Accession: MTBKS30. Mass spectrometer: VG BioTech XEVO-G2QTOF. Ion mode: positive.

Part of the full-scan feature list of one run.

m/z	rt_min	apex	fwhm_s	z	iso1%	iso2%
476.189	3.34	4.9e2	2	-	-	-
355.110	3.35	5.8e2	2	-	-	-
605.240	3.35	4.6e2	1	-	-	-
197.119	3.35	7.1e2	1	-	-	-
210.120	3.35	5.6e2	4	-	-	-
265.153	3.35	6.0e2	1	-	-	-
131.085	3.35	4.9e2	2	-	-	-
149.097	3.35	5.4e2	2	-	-	-
102.091	3.35	4.8e2	2	-	-	-
605.233	3.35	4.6e2	1	-	-	-
617.239	3.35	4.6e2	1	-	-	-
503.263	3.35	4.4e2	3	-	-	-
329.115	3.36	8.6e2	1	-	-	-
228.131	3.36	7.0e2	3	-	-	-
167.107	3.36	7.8e2	5	-	-	-
377.153	3.36	6.3e2	1	-	-	-
500.234	3.36	8.0e2	2	-	-	-
153.129	3.36	5.1e2	2	-	-	-
265.158	3.36	4.5e2	1	-	-	-
250.131	3.36	9.4e2	3	-	-	-
377.148	3.36	7.6e2	2	-	-	-
329.114	3.37	1.4e3	2	-	-	-
505.274	3.37	1.1e3	1	-	-	-
707.186	3.37	7.1e2	3	-	-	-
197.116	3.37	5.8e2	1	-	-	-
441.174	3.37	4.6e2	4	-	-	-
551.234	3.37	4.6e2	1	-	-	-
249.099	3.37	6.9e2	1	-	-	-
492.241	3.37	5.4e2	1	-	-	-
498.233	3.38	6.0e2	2	-	-	-
532.264	3.38	5.1e2	2	-	-	-
449.043	3.38	7.5e2	2	-	-	-
472.241	3.38	5.7e2	2	-	-	-
505.279	3.39	4.9e2	1	-	-	-
329.109	3.39	1.2e3	2	-	-	-
181.049	3.39	8.2e2	3	-	-	-
153.127	3.39	5.4e2	3	-	-	-
456.176	3.39	4.6e2	3	-	-	-
468.212	3.39	1.0e3	3	-	-	-
193.071	3.39	9.0e2	1	-	-	-
391.041	3.39	6.6e2	2	-	-	-
350.116	3.39	6.4e2	3	-	-	-
393.058	3.39	1.4e3	3	-	-	-
498.225	3.39	7.7e2	6	-	-	-
191.107	3.39	6.1e2	1	-	-	-
633.247	3.39	5.0e2	1	-	-	-
616.215	3.39	4.8e2	1	-	-	-
468.219	3.40	8.6e2	1	-	-	-
426.169	3.40	4.5e2	2	-	-	-
393.053	3.40	1.0e3	1	-	-	-
456.184	3.40	6.4e2	4	-	-	-
955.282	3.40	9.2e2	1	-	-	-
633.218	3.40	5.3e2	1	-	-	-
602.215	3.40	5.3e2	1	-	-	-
265.154	3.40	4.9e2	2	-	-	-
987.324	3.40	4.6e2	2	1	41	-
206.082	3.40	7.2e2	2	-	-	-
601.219	3.40	4.5e2	1	-	-	-
209.045	3.41	4.4e2	3	-	-	-
956.295	3.41	4.4e2	1	-	-	-
955.304	3.41	1.0e3	2	-	-	-
323.054	3.41	5.3e2	2	-	-	-
707.176	3.42	6.4e2	1	-	-	-
601.203	3.42	1.1e3	4	-	-	-
958.309	3.42	9.1e2	2	1	39	-
633.230	3.42	5.6e2	1	-	-	-
350.113	3.42	4.6e2	2	-	-	-
140.110	3.42	6.4e2	0	-	-	-
471.222	3.42	5.6e2	1	-	-	-
383.093	3.43	7.3e2	1	-	-	-
425.161	3.43	5.1e2	2	-	-	-
707.185	3.43	8.2e2	1	-	-	-
209.154	3.43	5.7e2	1	-	-	-
501.236	3.43	5.3e2	1	-	-	-
515.116	3.43	6.0e2	3	-	-	-
110.020	3.43	4.5e2	2	-	-	-
341.136	3.44	4.7e2	3	-	-	-
177.053	3.44	4.4e2	2	-	-	-
501.245	3.44	8.4e2	3	-	-	-
341.143	3.44	5.2e2	1	-	-	-
429.167	3.44	6.0e2	1	-	-	-
197.080	3.44	4.5e2	3	-	-	-
250.131	3.45	6.3e2	1	-	-	-
164.038	3.45	4.9e2	2	-	-	-
133.100	3.45	4.7e2	1	-	-	-
140.107	3.45	8.1e2	3	-	-	-
989.415	3.45	6.4e2	2	-	-	-
503.244	3.45	5.5e2	1	-	-	-
334.139	3.45	4.9e2	2	-	-	-
498.215	3.45	4.7e2	1	-	-	-
242.165	3.46	8.3e2	2	-	-	-
426.168	3.46	7.4e2	3	-	-	-
280.145	3.46	6.0e2	2	-	-	-
165.128	3.46	5.5e2	1	-	-	-
179.143	3.46	7.8e2	3	-	-	-
503.259	3.46	1.2e3	2	-	-	-
280.140	3.46	7.9e2	4	-	-	-
451.158	3.46	7.4e2	2	-	-	-
95.085	3.46	6.1e2	2	-	-	-
161.132	3.47	1.3e3	3	-	-	-
432.260	3.47	1.1e3	2	-	-	-
123.080	3.47	7.3e2	1	-	-	-
165.126	3.47	4.6e2	3	-	-	-
209.151	3.47	9.8e2	4	-	-	-
147.117	3.47	8.7e2	3	-	-	-
193.122	3.47	6.5e2	2	-	-	-
400.219	3.47	9.9e2	3	-	-	-
427.157	3.47	4.5e2	1	-	-	-
295.104	3.47	6.3e2	2	-	-	-
456.180	3.47	8.2e2	3	-	-	-
147.114	3.48	8.2e2	1	-	-	-
113.060	3.48	5.2e2	2	-	-	-
605.207	3.48	4.8e2	1	-	-	-
119.085	3.48	4.5e2	3	-	-	-
130.050	3.48	8.9e2	2	-	-	-
295.098	3.48	7.7e2	2	-	-	-
617.227	3.48	5.0e2	1	-	-	-
388.204	3.48	4.7e2	2	-	-	-
217.158	3.48	4.9e2	2	-	-	-
145.049	3.48	5.6e2	3	-	-	-
428.253	3.48	4.4e2	1	-	-	-
498.219	3.49	8.0e2	1	-	-	-
193.124	3.49	5.6e2	1	-	-	-
328.118	3.49	6.6e2	1	1	28	-
387.208	3.50	4.9e2	1	-	-	-
355.105	3.50	4.7e2	3	-	-	-
250.131	3.50	7.0e2	2	-	-	-
340.110	3.50	9.5e2	3	-	-	-
604.243	3.51	6.2e2	1	-	-	-
498.223	3.51	1.1e3	1	-	-	-
355.101	3.51	4.5e2	2	-	-	-
592.303	3.51	8.8e2	1	-	-	-
633.236	3.51	8.2e2	1	-	-	-
233.085	3.51	7.2e2	3	-	-	-
669.246	3.51	4.7e2	0	-	-	-
440.165	3.52	5.9e2	1	-	-	-
377.063	3.52	1.0e3	3	-	-	-
463.156	3.52	7.1e2	2	-	-	-
373.672	3.52	4.8e2	1	-	-	-
444.229	3.53	5.3e2	3	-	-	-
633.229	3.53	1.3e3	4	-	-	-
444.223	3.53	4.5e2	1	-	-	-
197.118	3.53	1.4e3	2	-	-	-
233.088	3.53	5.7e2	1	-	-	-
669.245	3.53	4.8e2	1	-	-	-
373.676	3.53	5.2e2	1	-	-	-
601.207	3.54	5.3e2	2	-	-	-
359.172	3.54	6.0e2	1	2	43	-
631.183	3.54	6.0e2	1	-	-	-
197.116	3.54	1.3e3	3	-	-	-
250.131	3.54	8.2e2	5	-	-	-
500.251	3.54	4.6e2	1	-	-	-
617.238	3.54	7.2e2	2	-	-	-
373.667	3.54	4.4e2	2	-	-	-
380.127	3.55	6.2e2	3	-	-	-
359.165	3.55	6.1e2	1	-	-	-
216.123	3.56	1.2e3	4	-	-	-
498.225	3.56	1.0e3	1	-	-	-
362.171	3.56	8.1e2	3	1	35	-
164.042	3.56	1.4e3	3	-	-	-
501.247	3.56	4.7e2	2	-	-	-
181.049	3.56	8.8e2	3	-	-	-
293.101	3.57	6.5e2	4	-	-	-
330.135	3.58	4.6e2	1	-	-	-
249.122	3.58	4.4e2	1	-	-	-
250.107	3.58	4.6e2	3	-	-	-
216.121	3.59	5.0e2	1	-	-	-
209.117	3.59	1.0e3	4	-	-	-
498.222	3.59	7.4e2	1	-	-	-
427.152	3.60	1.1e3	3	-	-	-
438.154	3.60	9.1e2	3	-	-	-
498.229	3.60	5.5e2	3	-	-	-
265.108	3.60	5.0e2	2	-	-	-
456.192	3.60	4.5e2	1	2	72	-
456.177	3.60	8.5e2	2	2	40	-
401.158	3.61	9.5e2	2	-	-	-
155.106	3.61	5.7e2	3	-	-	-
205.086	3.61	5.3e2	3	-	-	-
164.044	3.62	6.2e2	1	-	-	-
530.253	3.62	9.2e2	1	-	-	-
456.684	3.62	5.1e2	2	-	-	-
601.202	3.62	4.5e2	1	-	-	-
240.158	3.63	6.2e2	1	-	-	-
500.235	3.63	5.6e2	1	-	-	-
250.112	3.63	4.9e2	0	-	-	-
110.020	3.63	4.6e2	2	-	-	-
605.224	3.63	1.3e3	2	-	-	-
232.098	3.63	7.2e2	1	-	-	-
498.221	3.63	7.7e2	1	-	-	-
296.644	3.63	5.3e2	1	-	-	-
566.286	3.63	5.1e2	1	-	-	-
566.295	3.64	9.4e2	3	-	-	-
250.130	3.64	7.5e2	1	-	-	-
667.225	3.64	8.8e2	3	-	-	-
232.095	3.64	6.0e2	1	-	-	-
567.301	3.64	4.7e2	2	-	-	-
648.221	3.64	4.5e2	1	-	-	-
110.020	3.64	4.4e2	5	-	-	-
499.259	3.67	5.8e2	2	-	-	-
668.227	3.67	4.4e2	3	-	-	-
164.040	3.67	4.7e2	2	-	-	-
636.262	3.67	4.6e2	3	-	-	-
633.230	3.68	7.4e2	4	1	30	-
664.211	3.68	1.2e3	2	1	36	-
636.243	3.68	8.3e2	3	-	-	-
456.187	3.68	7.1e2	1	-	-	-
111.020	3.68	4.8e2	4	-	-	-
456.682	3.68	4.7e2	1	-	-	-
207.139	3.69	4.5e2	1	-	-	-
369.117	3.69	1.2e3	2	-	-	-
456.180	3.69	6.7e2	1	-	-	-
248.115	3.69	5.4e2	1	2	42	-
131.049	3.70	1.3e3	3	-	-	-
456.187	3.70	5.2e2	1	-	-	-
369.120	3.71	8.9e2	1	-	-	-
164.040	3.71	4.5e2	1	-	-	-
207.137	3.72	5.4e2	4	-	-	-
250.131	3.73	8.9e2	8	-	-	-
383.097	3.73	7.2e2	3	-	-	-
585.201	3.73	5.4e2	2	-	-	-
193.049	3.73	9.2e2	5	-	-	-
705.229	3.73	1.1e3	1	-	-	-
585.210	3.73	5.8e2	2	-	-	-
158.961	3.73	1.1e3	13	-	-	-
499.256	3.73	4.9e2	1	-	-	-
633.228	3.73	4.5e2	1	-	-	-
705.243	3.73	7.7e2	1	1	28	30
523.137	3.74	7.7e2	2	-	-	-
604.221	3.74	6.9e2	1	1	39	-
210.119	3.74	7.8e2	2	-	-	-
383.089	3.74	4.7e2	2	-	-	-
617.213	3.74	4.6e2	1	-	-	-
523.144	3.74	1.3e3	3	-	-	-
131.085	3.74	1.0e3	3	1	12	-
250.132	3.74	5.6e2	1	-	-	-
163.112	3.74	5.6e2	2	-	-	-
449.106	3.75	9.3e2	1	-	-	-
195.101	3.75	6.0e2	2	-	-	-
422.151	3.75	5.3e2	4	-	-	-
612.180	3.75	4.7e2	1	-	-	-
441.261	3.75	5.1e2	1	-	-	-
210.119	3.75	6.4e2	1	-	-	-
612.160	3.75	5.3e2	2	-	-	-
149.096	3.76	8.9e2	3	-	-	-
611.262	3.76	7.7e2	0	2	66	-
613.335	3.76	6.6e2	1	-	-	-
449.109	3.76	1.0e3	4	1	43	-
633.228	3.76	5.1e2	1	-	-	-
217.071	3.76	9.3e2	4	-	-	-
260.085	3.76	6.6e2	2	-	-	-
843.303	3.76	6.4e2	1	-	-	-
457.154	3.76	1.3e3	3	1	18	-
808.349	3.76	1.2e3	2	2	58	-
611.172	3.76	9.4e2	1	-	-	-
428.148	3.76	5.8e2	2	-	-	-
827.324	3.77	9.9e2	1	-	-	-
808.337	3.77	9.4e2	1	2	74	-
217.073	3.77	7.6e2	3	-	-	-
843.288	3.77	7.6e2	3	-	-	-
266.095	3.77	7.0e2	2	1	20	-
558.242	3.77	4.4e2	1	-	-	-
417.172	3.77	1.5e3	3	-	-	-
441.252	3.77	1.0e3	4	-	-	-
621.242	3.77	9.6e2	3	1	35	16
611.255	3.77	8.4e2	1	-	-	-
1014.428	3.77	6.7e2	3	2	75	-
423.150	3.77	5.0e2	2	-	-	-
501.084	3.77	4.9e2	1	-	-	-
414.662	3.77	4.8e2	1	-	-	-
223.059	3.77	1.4e3	1	-	-	-
817.839	3.77	8.7e2	1	1	55	-
117.070	3.77	5.8e2	3	-	-	-
167.107	3.77	5.1e2	2	-	-	-
359.166	3.77	7.6e2	1	-	-	-
921.414	3.77	6.2e2	2	1	59	-
815.827	3.77	5.6e2	1	-	-	-
85.029	3.77	1.4e3	3	-	-	-
211.059	3.77	1.3e3	3	-	-	-
174.076	3.77	1.2e3	3	1	16	-
611.152	3.77	1.0e3	1	-	-	-
414.163	3.77	9.9e2	4	-	-	-
396.194	3.77	8.5e2	3	-	-	-
1210.516	3.77	5.8e2	2	-	-	-
325.112	3.77	5.3e2	2	-	-	-
1012.925	3.77	5.3e2	1	2	192	-
817.334	3.77	1.3e3	2	-	-	-
808.848	3.77	9.2e2	2	-	-	-
438.229	3.77	6.0e2	1	-	-	-
157.048	3.77	4.9e2	2	-	-	-
355.098	3.77	4.4e2	1	-	-	-
229.071	3.78	1.4e3	3	-	-	-
827.334	3.78	1.0e3	1	-	-	-
620.745	3.78	9.0e2	3	-	-	-
215.127	3.78	7.1e2	3	-	-	-
659.276	3.78	6.1e2	2	-	-	-
202.125	3.78	4.5e2	2	-	-	-
806.400	3.78	8.3e2	3	1	37	-
790.372	3.78	7.0e2	2	-	-	-
391.127	3.78	6.4e2	1	-	-	-
603.268	3.78	6.3e2	2	2	57	-
373.108	3.78	5.0e2	1	-	-	-
806.411	3.78	7.5e2	3	1	42	-
817.831	3.78	6.2e2	1	-	-	-
557.242	3.78	1.1e3	2	-	-	-
1013.927	3.78	7.6e2	2	-	-	-
355.102	3.78	5.9e2	2	-	-	-
501.091	3.78	5.4e2	2	-	-	-
502.291	3.78	1.3e3	2	-	-	-
245.138	3.78	9.2e2	4	-	-	-
690.297	3.78	8.1e2	1	-	-	-
1011.408	3.78	5.5e2	0	1	62	-
73.028	3.78	4.6e2	2	-	-	-
821.301	3.78	4.4e2	2	1	42	-
817.345	3.79	8.4e2	1	-	-	-
690.284	3.79	7.3e2	1	-	-	-
818.337	3.79	6.6e2	2	-	-	-
428.152	3.79	5.6e2	1	-	-	-
260.087	3.79	4.8e2	2	-	-	-
463.155	3.79	5.5e2	1	-	-	-
809.349	3.79	5.2e2	2	-	-	-
391.122	3.79	5.1e2	1	-	-	-
277.091	3.79	1.2e3	3	-	-	-
339.107	3.79	8.9e2	2	-	-	-
808.360	3.79	7.2e2	1	-	-	-
197.080	3.79	1.3e3	3	-	-	-
359.170	3.79	9.0e2	3	-	-	-
264.152	3.80	6.6e2	1	-	-	-
611.263	3.80	6.3e2	1	2	43	-
105.033	3.80	4.9e2	2	-	-	-
417.165	3.80	8.6e2	2	-	-	-
177.054	3.80	5.9e2	3	-	-	-
689.274	3.81	5.0e2	0	-	-	-
233.141	3.81	6.8e2	1	-	-	-
359.174	3.81	7.5e2	1	-	-	-
620.234	3.81	4.6e2	1	1	39	-
197.116	3.81	1.1e3	3	-	-	-
1044.428	3.81	5.2e2	1	-	-	-
207.138	3.81	9.2e2	3	-	-	-
387.152	3.81	7.5e2	0	-	-	-
852.271	3.81	5.6e2	2	-	-	-
427.134	3.81	4.4e2	1	-	-	-
664.208	3.82	4.7e2	3	-	-	-
852.286	3.82	8.0e2	1	1	38	-
1044.396	3.82	1.1e3	2	-	-	-
646.196	3.83	4.8e2	1	-	-	-
387.153	3.83	8.0e2	2	-	-	-
651.230	3.83	1.1e3	2	-	-	-
371.207	3.83	5.6e2	1	-	-	-
533.258	3.83	4.5e2	1	-	-	-
440.242	3.83	5.6e2	1	-	-	-
286.136	3.84	5.1e2	1	-	-	-
630.208	3.84	1.2e3	2	-	-	-
666.219	3.84	4.9e2	2	-	-	-
447.183	3.84	1.4e3	3	-	-	-
694.213	3.84	5.0e2	2	-	-	-
209.153	3.84	8.2e2	3	-	-	-
153.127	3.85	1.2e3	2	-	-	-
633.229	3.85	1.1e3	4	1	29	-
371.147	3.85	1.1e3	2	-	-	-
852.295	3.85	6.6e2	3	-	-	-
891.358	3.85	5.0e2	1	1	49	-
225.148	3.85	9.8e2	2	-	-	-
207.137	3.85	6.0e2	3	-	-	-
625.273	3.85	5.4e2	2	-	-	-
631.211	3.85	7.5e2	0	-	-	-
982.378	3.85	5.6e2	1	1	29	-
107.085	3.85	5.0e2	3	-	-	-
572.268	3.86	1.3e3	2	-	-	-
1095.391	3.86	7.9e2	1	-	-	-
447.191	3.86	9.5e2	1	-	-	-
834.283	3.86	4.7e2	1	-	-	-
624.270	3.86	1.4e3	3	-	-	-
981.391	3.86	1.4e3	2	-	-	-
697.219	3.86	4.7e2	1	-	-	-
981.375	3.86	1.1e3	1	-	-	-
982.418	3.86	4.6e2	1	-	-	-
594.280	3.86	4.4e2	1	-	-	-
697.224	3.87	5.0e2	2	1	59	-
503.182	3.87	4.7e2	1	-	-	-
982.400	3.87	7.1e2	1	-	-	-
1296.403	3.87	1.0e3	1	1	49	-
649.153	3.87	5.3e2	1	-	-	-
1095.409	3.88	7.4e2	1	-	-	-
632.223	3.88	6.4e2	2	-	-	-
454.256	3.88	8.1e2	1	-	-	-
371.146	3.88	5.9e2	1	-	-	-
1296.442	3.88	6.6e2	0	1	59	28
632.214	3.89	7.7e2	3	-	-	-
445.210	3.89	5.4e2	1	-	-	-
211.137	3.89	5.2e2	1	-	-	-
225.144	3.89	5.8e2	1	-	-	-
572.279	3.89	4.9e2	1	-	-	-
652.207	3.89	7.3e2	1	-	-	-
1034.400	3.89	5.2e2	1	-	-	-
454.250	3.89	8.3e2	1	-	-	-
446.178	3.90	5.3e2	1	-	-	-
1295.398	3.90	4.9e2	1	-	-	-
110.020	3.90	4.5e2	1	-	-	-
454.256	3.90	4.9e2	1	-	-	-
632.226	3.90	6.2e2	1	-	-	-
